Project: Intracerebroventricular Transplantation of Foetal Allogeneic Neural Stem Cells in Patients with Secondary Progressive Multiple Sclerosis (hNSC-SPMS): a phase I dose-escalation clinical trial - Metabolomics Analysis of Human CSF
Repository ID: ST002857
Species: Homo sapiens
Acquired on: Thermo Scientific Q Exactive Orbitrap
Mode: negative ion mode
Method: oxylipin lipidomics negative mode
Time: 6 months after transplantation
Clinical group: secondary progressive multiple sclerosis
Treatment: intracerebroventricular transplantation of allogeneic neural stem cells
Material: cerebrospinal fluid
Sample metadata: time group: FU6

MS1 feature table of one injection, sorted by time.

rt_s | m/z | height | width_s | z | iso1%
92 | 172.0972 | 3.3e4 | 28 | - | -
92 | 131.0431 | 2.0e4 | 3 | - | -
92 | 180.1136 | 2.0e4 | 7 | - | -
92 | 271.2282 | 1.9e4 | 6 | - | -
93 | 112.9980 | 2.5e4 | 87 | - | -
93 | 199.1084 | 2.4e4 | 5 | - | -
94 | 137.0710 | 2.1e5 | 72 | - | -
94 | 119.0603 | 5.6e4 | 59 | - | -
94 | 131.0604 | 4.3e4 | 67 | - | -
94 | 234.1247 | 4.1e4 | 64 | - | -
94 | 161.0712 | 3.7e4 | 67 | - | -
94 | 206.9723 | 3.6e4 | 61 | - | -
94 | 266.1513 | 2.0e4 | 4 | - | -
94 | 127.0866 | 2.1e5 | 65 | - | -
94 | 144.9584 | 4.4e4 | 62 | - | -
94 | 122.0600 | 2.2e4 | 41 | - | -
95 | 110.0599 | 2.0e4 | 7 | - | -
95 | 196.0723 | 2.0e4 | 7 | - | -
95 | 168.1134 | 5.2e4 | 62 | - | -
95 | 181.0612 | 2.4e4 | 15 | - | -
95 | 189.0296 | 2.2e4 | 5 | - | -
95 | 250.1197 | 2.1e4 | 6 | - | -
96 | 167.0818 | 1.0e5 | 69 | - | -
96 | 179.0819 | 6.7e4 | 66 | - | -
96 | 341.9082 | 2.5e4 | 18 | - | -
96 | 114.0741 | 2.3e4 | 49 | - | -
96 | 396.8913 | 2.2e4 | 11 | - | -
96 | 177.1026 | 2.0e4 | 20 | - | -
96 | 130.0862 | 2.0e4 | 3 | - | -
96 | 141.0659 | 9.1e4 | 71 | - | -
96 | 208.1088 | 7.4e4 | 66 | - | -
96 | 199.0579 | 3.4e4 | 13 | - | -
96 | 238.1197 | 2.5e4 | 32 | - | -
96 | 231.9675 | 2.4e4 | 35 | - | -
96 | 200.0935 | 2.1e4 | 6 | - | -
96 | 156.0769 | 2.0e4 | 13 | - | -
96 | 149.0711 | 1.4e5 | 70 | - | -
96 | 206.0931 | 9.0e4 | 67 | - | -
96 | 202.0982 | 5.5e4 | 68 | - | -
96 | 143.0816 | 3.6e4 | 60 | - | -
96 | 171.9460 | 2.4e4 | 7 | - | -
97 | 222.0883 | 3.9e4 | 59 | - | -
97 | 210.0881 | 3.8e4 | 60 | - | -
97 | 258.1360 | 1.9e4 | 6 | - | -
97 | 154.0501 | 3.4e4 | 74 | - | -
97 | 251.1151 | 2.3e4 | 26 | - | -
97 | 155.9905 | 2.0e4 | 4 | - | -
98 | 221.1042 | 5.8e4 | 65 | - | -
98 | 179.1012 | 5.1e4 | 63 | - | -
98 | 236.1041 | 4.0e4 | 61 | - | -
98 | 233.9466 | 3.4e4 | 50 | - | -
98 | 267.0724 | 2.0e4 | 5 | - | -
98 | 273.1360 | 1.9e4 | 4 | - | -
98 | 149.0347 | 2.6e4 | 30 | - | -
98 | 365.8883 | 2.5e4 | 17 | - | -
98 | 136.8935 | 3.9e4 | 10 | - | -
98 | 176.0459 | 2.3e4 | 20 | - | -
99 | 152.0820 | 4.0e4 | 65 | - | -
99 | 145.9298 | 3.9e4 | 37 | - | -
99 | 225.8972 | 2.5e4 | 22 | - | -
99 | 246.1249 | 2.4e4 | 6 | - | -
99 | 123.9453 | 2.3e4 | 17 | - | -
99 | 246.0998 | 2.0e4 | 10 | - | -
99 | 186.0667 | 2.0e4 | 5 | - | -
99 | 239.9030 | 4.8e4 | 36 | - | -
99 | 195.0770 | 3.3e4 | 63 | - | -
99 | 310.8545 | 2.6e4 | 19 | - | -
100 | 187.0064 | 7.0e4 | 11 | - | -
100 | 205.0726 | 3.0e4 | 32 | - | -
100 | 250.1198 | 2.5e4 | 14 | - | -
100 | 447.0645 | 2.3e4 | 9 | - | -
100 | 199.1083 | 2.3e4 | 5 | - | -
100 | 107.0602 | 2.2e4 | 4 | - | -
100 | 160.0871 | 2.1e4 | 7 | - | -
100 | 266.1513 | 2.0e4 | 5 | - | -
100 | 197.9019 | 2.5e4 | 27 | - | -
100 | 297.9010 | 2.4e4 | 18 | - | -
100 | 198.9359 | 2.3e4 | 19 | - | -
100 | 155.0705 | 2.0e4 | 7 | - | -
101 | 222.1246 | 4.7e4 | 67 | - | -
101 | 193.0977 | 4.4e4 | 65 | - | -
101 | 232.1091 | 3.0e4 | 62 | - | -
101 | 181.8968 | 2.9e4 | 37 | - | -
101 | 174.8865 | 2.2e4 | 3 | - | -
101 | 136.0394 | 3.0e4 | 66 | - | -
101 | 237.0992 | 2.6e4 | 22 | - | -
101 | 183.9122 | 2.6e4 | 22 | - | -
101 | 116.0341 | 2.5e4 | 30 | - | -
102 | 129.0658 | 3.7e4 | 57 | - | -
102 | 224.1038 | 3.4e4 | 60 | - | -
102 | 202.1080 | 2.9e4 | 56 | - | -
102 | 156.0769 | 1.9e4 | 10 | - | -
102 | 207.9308 | 1.3e5 | 57 | - | -
102 | 152.0707 | 2.9e4 | 71 | - | -
103 | 125.0709 | 2.0e5 | 65 | - | -
103 | 220.1090 | 6.4e4 | 66 | - | -
103 | 183.0769 | 6.4e4 | 68 | - | -
103 | 263.1153 | 2.0e4 | 18 | - | -
103 | 111.0551 | 5.8e4 | 69 | - | -
103 | 137.0458 | 2.6e4 | 26 | - | -
